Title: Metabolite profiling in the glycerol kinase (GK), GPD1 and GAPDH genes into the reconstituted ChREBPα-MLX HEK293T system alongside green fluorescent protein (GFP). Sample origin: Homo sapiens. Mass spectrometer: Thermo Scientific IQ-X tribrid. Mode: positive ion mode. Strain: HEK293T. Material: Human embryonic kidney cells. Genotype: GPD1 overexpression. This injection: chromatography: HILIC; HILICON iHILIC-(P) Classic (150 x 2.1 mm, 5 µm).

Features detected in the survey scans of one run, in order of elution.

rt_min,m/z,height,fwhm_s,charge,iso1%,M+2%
10.40,101.107,4.5e4,30,-,-,-
10.42,251.167,1.0e5,24,2,28,-
10.42,344.050,7.4e4,8,-,-,-
10.42,228.086,7.4e4,54,-,-,-
10.45,306.094,4.0e5,8,1,10,-
10.45,263.088,9.1e4,6,-,-,-
10.45,228.113,8.0e4,55,1,14,-
10.48,322.993,2.0e5,9,-,-,-
10.48,823.988,9.1e4,8,-,-,-
10.48,228.089,8.7e4,57,-,-,-
10.48,248.077,8.3e4,11,-,-,-
10.48,845.959,6.2e4,8,1,37,-
10.48,681.000,4.4e4,8,-,-,-
10.48,352.093,4.3e4,14,-,-,-
10.50,213.099,2.5e5,66,-,-,-
10.50,112.051,2.3e5,13,-,-,-
10.50,204.033,9.1e4,9,-,-,-
10.50,186.022,6.6e4,9,-,-,-
10.50,232.028,6.1e4,9,-,-,-
10.50,521.947,6.1e4,11,-,-,-
10.50,522.988,5.1e4,8,-,-,-
10.50,378.960,4.2e4,13,-,-,-
10.50,523.972,3.6e4,8,-,-,-
10.50,223.083,3.5e4,13,-,-,-
10.53,341.004,4.2e5,9,1,7,-
10.53,258.663,1.2e5,13,2,27,-
10.53,358.030,4.7e4,8,-,-,-
10.61,504.069,5.6e4,8,-,-,-
10.61,279.678,4.0e4,19,2,30,-
10.63,250.051,2.7e5,16,1,7,8
10.63,188.176,2.0e5,22,-,-,-
10.63,190.108,1.9e5,54,-,-,-
10.63,285.198,1.3e5,13,2,23,-
10.63,266.056,1.2e5,11,-,-,-
10.63,250.082,1.1e5,13,-,-,-
10.63,309.166,1.1e5,19,1,12,-
10.63,158.154,1.1e5,312,-,-,-
10.63,234.077,1.0e5,13,-,-,-
10.63,164.128,8.9e4,13,-,-,-
10.63,387.261,7.0e4,11,-,-,-
